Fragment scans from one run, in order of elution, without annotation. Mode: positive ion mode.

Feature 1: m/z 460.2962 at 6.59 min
[89.0304, 8];
[133.0624, 15];
[177.0917, 5];
[251.1025, 7];
[427.2810, 10];
[435.2730, 8];
[457.2878, 121];
[457.3457, 23];
[457.7900, 66];
[458.2889, 41];
[458.3456, 10];
[460.2966, 999]

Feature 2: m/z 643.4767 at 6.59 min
[251.1038, 54];
[303.1127, 7];
[333.2298, 7];
[341.1704, 10];
[359.1807, 28];
[367.1866, 127];
[368.1902, 31];
[373.2044, 13];
[385.1974, 6];
[519.2361, 7];
[537.2452, 9];
[549.3549, 7];
[641.4200, 12];
[643.4768, 999]

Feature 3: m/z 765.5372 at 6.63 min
[357.2302, 7];
[427.2764, 7];
[428.2789, 8];
[431.2721, 8];
[765.5371, 999]

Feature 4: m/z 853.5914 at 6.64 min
[853.5911, 999]

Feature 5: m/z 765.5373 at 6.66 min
[138.0313, 40];
[164.0481, 9];
[307.2522, 11];
[357.2318, 30];
[358.2356, 7];
[367.1874, 10];
[389.2592, 11];
[405.2544, 16];
[427.2753, 41];
[428.2806, 39];
[429.2838, 11];
[590.4790, 5];
[763.4739, 5];
[765.5367, 999]

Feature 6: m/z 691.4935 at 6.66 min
[355.2139, 68];
[357.2310, 999];
[358.2345, 278];
[367.1873, 89];
[688.4088, 68];
[691.4987, 844]

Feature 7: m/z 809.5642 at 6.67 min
[405.2543, 21];
[406.2559, 5];
[427.2779, 25];
[807.4886, 21];
[809.5643, 999]

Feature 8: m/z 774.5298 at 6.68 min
[774.5294, 999]

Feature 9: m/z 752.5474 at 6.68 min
[135.0930, 280];
[139.0882, 279];
[144.1151, 345];
[159.0953, 217];
[186.1293, 999];
[203.1016, 720];
[205.0994, 235];
[206.1361, 229];
[212.1473, 367];
[238.1649, 268];
[264.1822, 139];
[326.2380, 141];
[496.3298, 346];
[528.3577, 136]

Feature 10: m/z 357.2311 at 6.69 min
[105.0440, 92];
[107.0584, 42];
[117.0439, 41];
[121.0786, 38];
[131.0618, 51];
[145.0784, 73];
[159.0953, 49];
[169.0809, 70];
[173.1132, 44];
[175.1272, 44];
[202.9997, 39];
[315.1827, 153];
[316.1863, 54];
[357.2315, 999]

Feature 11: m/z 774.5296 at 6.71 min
[381.2324, 8];
[385.2639, 20];
[389.2560, 9];
[409.2646, 200];
[410.2686, 134];
[411.2694, 23];
[413.2611, 17];
[415.2759, 39];
[771.4734, 11];
[772.4684, 11];
[774.5292, 999]

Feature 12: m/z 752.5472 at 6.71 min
[135.0942, 116];
[139.0882, 105];
[144.1156, 138];
[186.1295, 405];
[203.1024, 252];
[205.0982, 77];
[212.1467, 142];
[238.1645, 78];
[385.2646, 89];
[386.2663, 158];
[387.2712, 117];
[389.2583, 999];
[390.2622, 288];
[496.3321, 100]

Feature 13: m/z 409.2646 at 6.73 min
[91.0256, 29];
[95.0571, 22];
[105.0422, 38];
[117.0448, 50];
[119.0589, 22];
[133.0775, 20];
[169.0834, 22];
[232.0589, 60];
[327.0704, 24];
[339.1832, 30];
[367.2152, 114];
[368.2493, 56];
[369.2497, 18];
[409.2639, 999]

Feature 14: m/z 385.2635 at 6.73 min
[91.0252, 45];
[117.0439, 37];
[147.0946, 44];
[174.1074, 36];
[178.0586, 99];
[272.0559, 202];
[278.0005, 40];
[326.2423, 46];
[343.1821, 101];
[344.2495, 204];
[345.2522, 57];
[383.2440, 37];
[383.2746, 68];
[385.2630, 999]

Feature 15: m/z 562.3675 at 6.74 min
[206.0778, 5];
[232.0592, 14];
[250.0734, 6];
[278.0521, 7];
[280.0510, 8];
[287.0575, 36];
[342.0565, 8];
[394.0940, 8];
[467.1391, 14];
[468.1413, 6];
[559.3595, 13];
[559.8629, 6];
[562.3676, 999]

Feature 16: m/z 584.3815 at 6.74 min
[109.0742, 18];
[145.0780, 6];
[173.1101, 8];
[185.1124, 7];
[195.0977, 6];
[333.1932, 9];
[552.2759, 13];
[553.2762, 20];
[554.2806, 10];
[581.2756, 26];
[581.3765, 31];
[582.2789, 20];
[582.3822, 15];
[584.3812, 999]

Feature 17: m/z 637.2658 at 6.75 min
[109.0744, 36];
[505.2570, 28];
[518.2274, 71];
[519.2355, 51];
[546.2239, 440];
[547.2276, 174];
[548.2303, 29];
[550.2187, 221];
[551.2227, 75];
[577.2465, 80];
[578.2510, 51];
[606.3986, 29];
[635.4166, 39];
[637.2660, 999]

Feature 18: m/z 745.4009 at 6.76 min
[272.0547, 119];
[384.1857, 999];
[385.1888, 286];
[385.2634, 98];
[402.1965, 47]

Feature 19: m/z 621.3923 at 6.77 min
[331.9452, 81];
[351.9498, 73];
[393.9628, 176];
[413.9700, 130];
[415.9665, 120];
[455.9831, 165];
[475.9893, 202];
[477.9850, 370];
[540.0035, 999];
[541.0048, 120];
[558.0150, 282];
[563.3487, 397];
[564.3514, 189];
[621.3917, 472]

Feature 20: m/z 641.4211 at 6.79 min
[109.0747, 999];
[119.0597, 269];
[135.0563, 283];
[145.0779, 301];
[147.0566, 385];
[149.0741, 423];
[157.0791, 250];
[173.1125, 334];
[199.1286, 288];
[209.1140, 263];
[215.1255, 364];
[549.3535, 279];
[638.2693, 253];
[641.4205, 323]

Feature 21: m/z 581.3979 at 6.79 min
[107.0584, 270];
[109.0744, 999];
[121.0752, 470];
[133.0766, 339];
[145.0760, 404];
[147.0577, 340];
[157.0777, 344];
[159.0582, 291];
[167.0851, 495];
[171.0969, 271];
[173.1112, 304];
[185.1123, 377];
[197.1143, 435];
[209.1158, 459]

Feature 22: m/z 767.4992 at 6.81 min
[85.0713, 8];
[133.0604, 9];
[141.1405, 6];
[177.0927, 6];
[199.1879, 6];
[257.2335, 8];
[385.2618, 7];
[409.2639, 79];
[410.2699, 17];
[733.5712, 7];
[764.4824, 8];
[765.0122, 12];
[765.5267, 20];
[767.4988, 999]

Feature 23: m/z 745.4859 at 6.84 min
[85.0704, 6];
[133.0613, 9];
[199.1883, 7];
[257.2367, 6];
[384.1865, 7];
[385.2637, 46];
[386.2661, 8];
[681.4117, 6];
[742.3843, 5];
[742.9822, 6];
[743.0045, 5];
[743.3779, 6];
[743.5051, 8];
[745.4844, 999]

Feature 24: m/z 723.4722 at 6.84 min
[89.0296, 11];
[133.0622, 11];
[199.1873, 8];
[393.2246, 7];
[469.2348, 6];
[493.2736, 7];
[583.3051, 6];
[645.2740, 8];
[677.2957, 7];
[681.4095, 12];
[695.3102, 16];
[720.4596, 9];
[721.4841, 8];
[723.4706, 999]

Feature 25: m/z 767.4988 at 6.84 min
[121.0748, 12];
[133.0636, 10];
[257.2355, 11];
[409.2644, 15];
[669.5610, 22];
[697.5583, 16];
[701.4583, 11];
[702.4534, 10];
[715.5681, 26];
[733.5746, 30];
[734.5873, 15];
[751.5891, 22];
[765.5253, 22];
[767.4978, 999]

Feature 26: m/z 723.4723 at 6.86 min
[89.0311, 8];
[133.0612, 14];
[141.1413, 6];
[168.0795, 7];
[177.0924, 6];
[199.1861, 7];
[681.4132, 11];
[682.4193, 5];
[720.4535, 5];
[720.9812, 5];
[721.4440, 7];
[721.5021, 11];
[723.4708, 999]

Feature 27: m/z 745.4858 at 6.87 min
[85.0700, 6];
[133.0614, 9];
[140.0824, 10];
[150.0724, 6];
[168.0818, 6];
[177.0916, 10];
[215.1000, 6];
[385.2635, 88];
[386.2669, 18];
[679.4456, 7];
[742.9809, 9];
[743.3749, 7];
[743.4899, 13];
[745.4843, 999]

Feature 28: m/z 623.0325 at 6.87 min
[289.9305, 55];
[331.9431, 81];
[351.9504, 66];
[393.9632, 168];
[413.9697, 97];
[415.9663, 119];
[455.9828, 147];
[457.9797, 54];
[475.9900, 180];
[477.9853, 281];
[540.0046, 747];
[541.0078, 82];
[558.0156, 251];
[623.0322, 999]

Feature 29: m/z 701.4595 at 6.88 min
[85.0719, 10];
[89.0306, 10];
[133.0597, 11];
[140.0824, 16];
[170.0761, 10];
[277.2051, 11];
[385.2628, 50];
[386.2706, 16];
[608.3182, 10];
[608.8174, 10];
[656.0751, 10];
[656.4122, 18];
[699.4103, 15];
[701.4567, 999]

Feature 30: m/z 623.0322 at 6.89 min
[289.9307, 53];
[331.9434, 117];
[351.9503, 83];
[393.9641, 237];
[413.9701, 146];
[415.9661, 123];
[455.9827, 196];
[457.9783, 60];
[475.9898, 195];
[477.9854, 351];
[540.0030, 918];
[541.0074, 113];
[558.0154, 296];
[623.0317, 999]

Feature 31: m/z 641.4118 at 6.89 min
[109.0739, 63];
[149.0732, 41];
[161.0749, 30];
[171.0959, 34];
[185.1143, 31];
[215.1230, 31];
[221.1376, 59];
[251.1641, 35];
[549.3530, 89];
[550.3585, 39];
[581.3965, 55];
[582.4012, 28];
[638.3923, 32];
[641.4033, 999]

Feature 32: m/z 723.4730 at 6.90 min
[133.0620, 16];
[140.0830, 17];
[150.0659, 17];
[168.0806, 24];
[307.8867, 14];
[393.2155, 14];
[633.3110, 13];
[656.4164, 16];
[681.4227, 16];
[721.3248, 12];
[721.3817, 20];
[721.4234, 27];
[721.5023, 16];
[723.4704, 999]

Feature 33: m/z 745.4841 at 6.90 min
[133.0623, 30];
[140.0821, 27];
[150.0692, 29];
[168.0819, 37];
[186.0921, 23];
[385.2630, 24];
[386.2661, 24];
[664.0285, 24];
[681.4125, 48];
[682.4258, 24];
[742.4821, 36];
[743.3834, 43];
[743.4959, 62];
[745.4833, 999]

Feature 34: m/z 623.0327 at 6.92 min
[289.9321, 56];
[331.9444, 131];
[351.9512, 67];
[393.9633, 196];
[413.9708, 124];
[415.9661, 129];
[455.9827, 182];
[457.9781, 49];
[475.9912, 207];
[477.9860, 357];
[540.0037, 868];
[541.0060, 109];
[558.0153, 275];
[623.0314, 999]

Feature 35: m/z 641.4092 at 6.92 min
[107.0593, 14];
[109.0741, 30];
[119.0597, 15];
[147.0922, 14];
[149.0708, 17];
[159.0937, 14];
[165.0724, 30];
[177.0946, 15];
[215.1244, 22];
[221.1356, 48];
[549.3525, 69];
[550.3582, 23];
[639.3981, 42];
[641.4042, 999]

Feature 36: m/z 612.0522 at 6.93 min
[503.2385, 85];
[535.2666, 111];
[536.2682, 48];
[567.2958, 999];
[568.2996, 438];
[569.3040, 82];
[579.2582, 76];
[593.2763, 119];
[594.2805, 41];
[612.0514, 935]

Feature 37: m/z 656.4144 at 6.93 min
[109.0743, 147];
[133.0612, 40];
[135.0553, 44];
[147.0574, 43];
[175.0907, 35];
[199.1285, 51];
[576.3853, 61];
[612.0571, 69];
[612.3815, 53];
[641.4089, 47];
[652.8629, 63];
[653.3549, 111];
[654.3413, 47];
[656.4132, 999]

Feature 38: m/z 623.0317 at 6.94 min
[289.9313, 67];
[331.9429, 104];
[351.9496, 80];
[393.9629, 195];
[413.9703, 128];
[415.9655, 120];
[455.9818, 168];
[457.9807, 59];
[475.9902, 208];
[477.9854, 335];
[540.0037, 915];
[541.0062, 88];
[558.0139, 307];
[623.0316, 999]

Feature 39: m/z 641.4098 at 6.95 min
[149.0737, 58];
[157.0789, 61];
[221.1358, 72];
[251.1686, 37];
[533.2538, 67];
[534.2568, 36];
[549.3610, 150];
[550.3585, 72];
[552.2689, 109];
[597.7023, 49];
[638.4218, 53];
[639.2827, 130];
[639.3901, 46];
[641.4072, 999]

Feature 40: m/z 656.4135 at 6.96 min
[109.0736, 146];
[157.0780, 81];
[171.0959, 78];
[199.1311, 85];
[531.3498, 78];
[576.3903, 145];
[578.3679, 99];
[612.0588, 127];
[612.3875, 103];
[612.7232, 131];
[652.8597, 281];
[653.3595, 569];
[654.3869, 76];
[656.4124, 999]

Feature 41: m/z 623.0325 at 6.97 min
[289.9330, 53];
[331.9446, 97];
[351.9525, 64];
[393.9631, 186];
[413.9702, 108];
[415.9663, 126];
[455.9840, 175];
[457.9787, 53];
[475.9896, 188];
[477.9853, 301];
[540.0041, 827];
[541.0072, 101];
[558.0150, 281];
[623.0318, 999]

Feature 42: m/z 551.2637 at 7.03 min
[123.0536, 54];
[421.2396, 52];
[476.2143, 197];
[477.2118, 80];
[477.2659, 46];
[478.2306, 45];
[489.2203, 48];
[503.2451, 45];
[504.2407, 77];
[521.2542, 127];
[533.2579, 177];
[534.2404, 84];
[549.2466, 656];
[551.2608, 999]

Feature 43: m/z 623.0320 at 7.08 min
[331.9436, 92];
[351.9493, 65];
[393.9636, 190];
[413.9701, 106];
[415.9660, 102];
[455.9827, 145];
[475.9872, 169];
[477.9851, 309];
[540.0037, 817];
[541.0059, 106];
[558.0157, 252];
[563.3486, 125];
[621.3914, 173];
[623.0322, 999]

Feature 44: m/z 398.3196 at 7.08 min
[93.0399, 58];
[98.0325, 68];
[99.0150, 179];
[115.9373, 49];
[124.0511, 80];
[140.0476, 403];
[141.0523, 57];
[264.2554, 89];
[350.2926, 290];
[351.3007, 78];
[362.2960, 90];
[380.3092, 999];
[381.3134, 259];
[398.3237, 53]

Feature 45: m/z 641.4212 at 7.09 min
[221.1355, 47];
[503.2416, 127];
[504.2490, 58];
[521.2517, 100];
[539.2625, 174];
[540.2725, 49];
[565.2411, 107];
[595.3277, 999];
[596.3326, 407];
[597.3307, 83];
[639.3186, 360];
[641.4154, 56]

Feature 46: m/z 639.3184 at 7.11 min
[503.2403, 180];
[504.2444, 64];
[521.2513, 146];
[522.2591, 45];
[539.2624, 180];
[540.2687, 66];
[549.3583, 43];
[565.2428, 77];
[595.3281, 999];
[596.3297, 485];
[597.3327, 100];
[639.3184, 344]

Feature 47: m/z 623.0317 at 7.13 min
[331.9437, 129];
[351.9508, 80];
[393.9640, 240];
[413.9705, 119];
[415.9674, 125];
[455.9821, 175];
[475.9888, 201];
[477.9846, 350];
[540.0038, 877];
[541.0085, 98];
[558.0148, 291];
[563.3477, 101];
[621.3912, 110];
[623.0314, 999]

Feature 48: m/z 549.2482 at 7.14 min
[461.1871, 41];
[475.2508, 42];
[476.2151, 457];
[477.2204, 138];
[493.2594, 45];
[503.2430, 235];
[504.2487, 90];
[520.2473, 64];
[521.2565, 361];
[522.2498, 120];
[522.2936, 39];
[534.2504, 49];
[547.2309, 110];
[549.2483, 999]

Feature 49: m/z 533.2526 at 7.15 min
[223.0457, 64];
[262.9046, 55];
[284.9977, 72];
[355.0573, 91];
[395.2017, 41];
[447.2160, 64];
[462.2678, 60];
[474.2409, 45];
[500.2098, 43];
[505.2580, 97];
[506.2532, 57];
[515.2411, 53];
[531.3427, 44];
[533.2540, 999]

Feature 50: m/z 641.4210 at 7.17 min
[109.0758, 155];
[157.0799, 104];
[183.0976, 110];
[221.1360, 155];
[465.2263, 126];
[480.2473, 215];
[549.3491, 205];
[565.2438, 999];
[566.2463, 362];
[580.2633, 212];
[595.3278, 145];
[607.2574, 145];
[639.2817, 614];
[641.4214, 212]

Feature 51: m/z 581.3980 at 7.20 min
[109.0740, 999];
[119.0595, 210];
[121.0772, 206];
[145.0787, 203];
[157.0798, 273];
[159.0954, 272];
[173.1134, 240];
[185.1128, 399];
[195.0981, 335];
[207.0984, 205];
[251.1641, 696];
[277.1819, 557];
[411.2580, 201];
[581.4002, 514]

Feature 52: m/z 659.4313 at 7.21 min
[109.0741, 999];
[121.0764, 163];
[135.0570, 265];
[145.0793, 177];
[147.0575, 197];
[149.0741, 175];
[157.0795, 224];
[161.0743, 229];
[185.1138, 179];
[195.0982, 159];
[197.1134, 168];
[213.1096, 157];
[251.1652, 271];
[277.1837, 160]

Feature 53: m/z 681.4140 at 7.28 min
[300.2805, 23];
[449.2751, 25];
[467.2888, 27];
[509.2985, 39];
[527.3096, 122];
[528.3058, 38];
[589.3451, 19];
[603.3793, 58];
[604.3792, 41];
[621.3933, 83];
[622.3970, 45];
[663.4017, 35];
[664.4022, 19];
[681.4144, 999]

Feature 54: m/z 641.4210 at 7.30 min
[109.0743, 999];
[119.0605, 324];
[121.0743, 196];
[133.0767, 260];
[135.0552, 199];
[147.0578, 350];
[149.0733, 628];
[157.0806, 262];
[159.0588, 287];
[171.0967, 221];
[173.1118, 311];
[197.1145, 279];
[199.1289, 358];
[215.1262, 379]

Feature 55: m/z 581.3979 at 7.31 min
[105.0426, 266];
[109.0745, 999];
[119.0596, 239];
[145.0777, 377];
[147.0581, 566];
[149.0723, 396];
[157.0798, 248];
[169.0791, 258];
[173.1126, 315];
[197.1143, 370];
[199.1299, 243];
[209.1165, 234];
[215.1253, 348];
[221.1178, 315]

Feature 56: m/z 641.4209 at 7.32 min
[109.0742, 999];
[119.0600, 287];
[135.0563, 342];
[145.0782, 236];
[147.0576, 477];
[149.0735, 917];
[157.0793, 275];
[159.0591, 365];
[173.1122, 314];
[179.0871, 249];
[197.1141, 313];
[199.1305, 293];
[215.1263, 731];
[225.1099, 282]

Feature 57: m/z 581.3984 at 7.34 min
[109.0743, 999];
[119.0591, 244];
[135.0559, 265];
[145.0781, 342];
[147.0568, 467];
[149.0737, 528];
[157.0794, 300];
[159.0581, 197];
[169.0800, 214];
[197.1136, 264];
[199.1301, 218];
[207.1002, 251];
[215.1270, 392];
[263.1638, 221]

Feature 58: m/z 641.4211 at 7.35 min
[109.0744, 999];
[119.0597, 354];
[145.0784, 210];
[147.0580, 523];
[149.0731, 804];
[157.0792, 343];
[159.0590, 334];
[171.0968, 211];
[173.1120, 236];
[197.1128, 242];
[199.1306, 249];
[207.0984, 208];
[215.1258, 662];
[275.1513, 216]

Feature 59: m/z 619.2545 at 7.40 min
[289.9322, 70];
[331.9458, 102];
[351.9526, 58];
[353.9465, 54];
[393.9639, 188];
[413.9704, 133];
[415.9665, 121];
[455.9821, 192];
[475.9896, 183];
[477.9853, 342];
[540.0033, 999];
[541.0060, 93];
[558.0154, 303];
[619.2552, 255]

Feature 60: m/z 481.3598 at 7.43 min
[184.8691, 100];
[284.8047, 40];
[339.1787, 43];
[481.3618, 999]

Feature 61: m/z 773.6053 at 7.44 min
[116.0448, 132];
[380.3096, 390];
[381.3107, 194];
[439.3839, 166];
[635.5114, 69];
[636.4976, 56];
[770.5771, 46];
[771.5936, 76];
[773.6077, 999]

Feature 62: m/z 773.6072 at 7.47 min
[116.0427, 51];
[226.9350, 92];
[313.2619, 38];
[336.3162, 40];
[380.3069, 308];
[381.3113, 159];
[439.3824, 135];
[440.3716, 40];
[770.5908, 58];
[771.5261, 46];
[771.5878, 38];
[773.6093, 999]

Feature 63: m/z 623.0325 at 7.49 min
[289.9298, 66];
[331.9442, 92];
[351.9500, 70];
[393.9634, 165];
[413.9705, 102];
[415.9666, 128];
[455.9824, 178];
[457.9789, 62];
[475.9890, 178];
[477.9850, 300];
[540.0043, 814];
[541.0068, 95];
[558.0164, 255];
[623.0319, 999]

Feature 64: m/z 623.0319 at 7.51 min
[289.9316, 60];
[331.9450, 112];
[351.9499, 72];
[393.9631, 164];
[413.9698, 126];
[415.9658, 122];
[455.9822, 154];
[457.9771, 52];
[475.9897, 162];
[477.9858, 339];
[540.0039, 815];
[541.0049, 97];
[558.0156, 268];
[623.0317, 999]

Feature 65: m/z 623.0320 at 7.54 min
[289.9325, 61];
[331.9445, 114];
[351.9510, 72];
[393.9624, 199];
[413.9710, 139];
[415.9657, 126];
[455.9817, 192];
[457.9787, 47];
[475.9887, 190];
[477.9853, 349];
[540.0042, 909];
[541.0059, 97];
[558.0161, 305];
[623.0311, 999]

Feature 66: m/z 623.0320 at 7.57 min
[289.9323, 64];
[331.9460, 98];
[351.9513, 94];
[393.9640, 212];
[413.9711, 109];
[415.9661, 140];
[455.9833, 179];
[457.9808, 45];
[475.9908, 222];
[477.9857, 346];
[540.0039, 909];
[541.0069, 98];
[558.0161, 281];
[623.0319, 999]

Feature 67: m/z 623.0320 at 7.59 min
[269.9234, 54];
[289.9315, 63];
[331.9443, 126];
[351.9501, 83];
[393.9637, 232];
[413.9695, 141];
[415.9672, 130];
[455.9833, 207];
[475.9897, 219];
[477.9857, 337];
[540.0043, 894];
[541.0073, 92];
[558.0148, 315];
[623.0323, 999]

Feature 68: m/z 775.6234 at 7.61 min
[116.0471, 99];
[200.9328, 37];
[284.7964, 31];
[380.3097, 308];
[381.3119, 94];
[439.3835, 117];
[455.3929, 27];
[636.4898, 31];
[755.5926, 37];
[757.6119, 67];
[759.6110, 31];
[772.5823, 40];
[773.6031, 192];
[775.6245, 999]

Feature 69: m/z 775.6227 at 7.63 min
[116.0463, 29];
[185.1145, 29];
[200.9322, 34];
[380.3089, 300];
[381.3135, 78];
[423.1515, 26];
[439.3825, 55];
[446.7147, 25];
[635.5160, 33];
[636.5128, 36];
[757.6121, 65];
[758.6192, 55];
[773.6036, 139];
[775.6224, 999]

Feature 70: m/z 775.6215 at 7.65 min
[151.0573, 25];
[184.8663, 50];
[200.9325, 45];
[226.9346, 25];
[229.1325, 26];
[285.0531, 24];
[346.7766, 26];
[380.3085, 307];
[381.3204, 101];
[439.3865, 99];
[440.3908, 25];
[635.5061, 87];
[773.6072, 171];
[775.6234, 999]

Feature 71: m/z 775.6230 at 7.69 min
[116.0458, 75];
[184.8709, 55];
[200.9349, 60];
[244.8733, 49];
[380.3106, 329];
[381.3149, 73];
[439.3960, 97];
[635.5013, 158];
[773.5990, 129];
[775.6201, 999]

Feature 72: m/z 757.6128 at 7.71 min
[184.8669, 76];
[201.1086, 47];
[226.9383, 58];
[378.2942, 68];
[380.3112, 297];
[381.3077, 97];
[439.3806, 64];
[511.0125, 46];
[739.6078, 124];
[740.6036, 78];
[754.5488, 59];
[755.5186, 46];
[755.5800, 86];
[757.6107, 999]

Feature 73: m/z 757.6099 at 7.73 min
[158.9443, 65];
[184.8694, 60];
[265.2360, 59];
[284.8000, 72];
[352.7954, 64];
[380.3052, 289];
[381.3120, 121];
[439.3932, 136];
[446.7189, 69];
[580.9970, 59];
[739.5963, 158];
[754.5984, 59];
[755.5939, 83];
[757.6102, 999]

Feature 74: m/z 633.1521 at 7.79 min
[184.8688, 61];
[284.7993, 29];
[294.8563, 29];
[329.2312, 24];
[346.7765, 26];
[357.0598, 24];
[358.0555, 23];
[447.7058, 20];
[498.2011, 52];
[499.2083, 22];
[557.2158, 47];
[630.4930, 22];
[631.2573, 107];
[633.1511, 999]

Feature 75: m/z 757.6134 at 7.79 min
[184.8720, 96];
[226.9347, 58];
[380.3104, 388];
[381.3078, 66];
[382.3249, 48];
[439.3820, 70];
[440.3904, 36];
[739.6011, 96];
[740.6057, 97];
[754.5738, 52];
[755.4868, 39];
[755.5320, 35];
[755.5930, 74];
[757.6158, 999]

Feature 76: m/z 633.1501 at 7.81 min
[184.8697, 11];
[225.0253, 9];
[226.0245, 6];
[226.8627, 6];
[286.9922, 8];
[299.0535, 6];
[357.0571, 21];
[358.0675, 7];
[373.0890, 7];
[431.0937, 7];
[557.2212, 7];
[630.4727, 10];
[631.5236, 6];
[633.1494, 999]

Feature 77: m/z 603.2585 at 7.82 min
[484.2174, 55];
[497.1928, 163];
[498.1986, 78];
[529.2204, 456];
[530.2241, 197];
[531.2286, 56];
[544.2446, 999];
[545.2486, 416];
[546.2551, 149];
[556.2084, 197];
[557.2132, 84];
[571.2355, 56];
[572.2383, 130];
[603.2618, 102]

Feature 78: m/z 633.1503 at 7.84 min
[123.0537, 15];
[184.8688, 33];
[223.0487, 14];
[282.8091, 13];
[284.8062, 24];
[286.9959, 16];
[301.0493, 13];
[346.7838, 20];
[356.0689, 15];
[357.0539, 15];
[630.4984, 44];
[631.4960, 25];
[631.5504, 17];
[633.1520, 999]

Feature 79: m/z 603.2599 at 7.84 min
[184.8706, 67];
[484.2164, 92];
[497.1992, 189];
[498.1923, 103];
[529.2214, 839];
[530.2221, 257];
[544.2434, 999];
[545.2488, 534];
[556.2086, 205];
[571.2338, 97];
[572.2402, 139];
[573.2475, 72];
[600.4793, 65];
[603.2592, 233]

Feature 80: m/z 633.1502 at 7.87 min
[90.9442, 42];
[184.8678, 39];
[226.9389, 53];
[244.8304, 31];
[273.9178, 29];
[302.8518, 33];
[346.7867, 58];
[355.0633, 38];
[613.0220, 33];
[630.4897, 49];
[631.4842, 56];
[633.1504, 999]

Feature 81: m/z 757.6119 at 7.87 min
[116.0455, 98];
[184.8687, 48];
[284.8000, 110];
[334.3034, 44];
[380.3050, 504];
[381.3112, 140];
[439.3843, 127];
[440.3866, 84];
[739.6077, 113];
[740.6084, 120];
[741.6146, 43];
[755.4974, 211];
[755.6000, 466];
[757.6105, 999]

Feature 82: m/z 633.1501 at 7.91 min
[67.0233, 48];
[80.9163, 56];
[126.0821, 51];
[184.8690, 152];
[185.8748, 49];
[225.0468, 59];
[284.7998, 89];
[294.8550, 62];
[301.0480, 60];
[319.2100, 57];
[362.8430, 91];
[630.4954, 251];
[631.5031, 222];
[633.1490, 999]

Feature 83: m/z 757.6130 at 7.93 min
[116.0452, 71];
[156.1178, 77];
[184.8683, 124];
[380.3092, 537];
[381.3097, 79];
[382.3150, 52];
[400.2730, 58];
[439.3842, 98];
[440.3908, 63];
[739.5968, 98];
[740.6003, 98];
[755.4439, 76];
[755.5957, 509];
[757.6133, 999]

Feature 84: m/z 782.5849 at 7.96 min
[140.0449, 18];
[184.8702, 25];
[284.7978, 18];
[342.7618, 18];
[446.7070, 23];
[720.5143, 34];
[721.5264, 30];
[724.4973, 40];
[750.5590, 68];
[751.5462, 28];
[779.5121, 31];
[779.5810, 20];
[780.5812, 38];
[782.5837, 999]

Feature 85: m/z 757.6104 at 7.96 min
[116.0452, 163];
[184.8694, 160];
[380.3080, 393];
[381.3056, 77];
[400.2736, 207];
[439.3858, 131];
[446.7047, 67];
[459.3458, 121];
[463.7007, 107];
[482.7507, 72];
[739.5998, 239];
[740.6036, 82];
[755.6058, 183];
[757.6127, 999]

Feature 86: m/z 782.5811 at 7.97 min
[158.9411, 15];
[168.0812, 14];
[284.8028, 17];
[378.8132, 16];
[402.2977, 25];
[446.7050, 16];
[474.3808, 28];
[720.5167, 28];
[724.4968, 30];
[750.5656, 66];
[751.5568, 23];
[779.5867, 17];
[780.5797, 18];
[782.5809, 999]

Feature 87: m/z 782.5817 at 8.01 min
[184.8688, 20];
[200.9338, 16];
[242.8358, 19];
[284.8078, 26];
[352.7877, 14];
[456.3689, 19];
[474.3769, 20];
[720.5216, 15];
[724.4954, 21];
[725.4935, 17];
[750.5571, 113];
[751.5539, 25];
[779.5941, 18];
[782.5819, 999]

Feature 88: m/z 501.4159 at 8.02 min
[79.0246, 18];
[90.9447, 15];
[105.0433, 30];
[162.8834, 16];
[184.8699, 120];
[226.9333, 16];
[250.8674, 13];
[252.8591, 23];
[283.2532, 12];
[346.7729, 15];
[397.3465, 19];
[398.3512, 17];
[499.4049, 15];
[501.4164, 999]

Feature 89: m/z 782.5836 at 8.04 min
[162.8858, 42];
[184.8697, 32];
[284.8012, 50];
[324.8006, 24];
[344.7745, 20];
[393.2873, 43];
[413.2603, 58];
[414.2707, 28];
[446.7135, 34];
[724.5519, 24];
[750.5624, 41];
[751.5464, 24];
[779.5981, 34];
[782.5804, 999]

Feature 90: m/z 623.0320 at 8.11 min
[289.9310, 58];
[331.9431, 82];
[351.9505, 88];
[393.9631, 180];
[413.9713, 114];
[415.9679, 115];
[455.9818, 155];
[457.9804, 57];
[475.9880, 177];
[477.9853, 347];
[540.0038, 812];
[541.0062, 100];
[558.0156, 250];
[623.0319, 999]

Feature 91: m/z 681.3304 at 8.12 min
[184.8695, 89];
[448.2552, 70];
[479.2395, 86];
[552.2749, 68];
[579.2598, 69];
[589.2770, 86];
[593.3129, 93];
[594.3187, 999];
[595.3218, 385];
[621.3156, 184];
[622.3169, 116];
[649.3018, 98];
[650.3136, 81];
[681.3301, 626]

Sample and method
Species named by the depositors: Rivulariaceae
Mass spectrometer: maXis
Preparation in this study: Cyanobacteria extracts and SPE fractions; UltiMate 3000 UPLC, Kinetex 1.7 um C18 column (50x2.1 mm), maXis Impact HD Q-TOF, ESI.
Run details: method: C18 reversed phase LC-MS/MS, maXis Q-TOF, ESI
Study: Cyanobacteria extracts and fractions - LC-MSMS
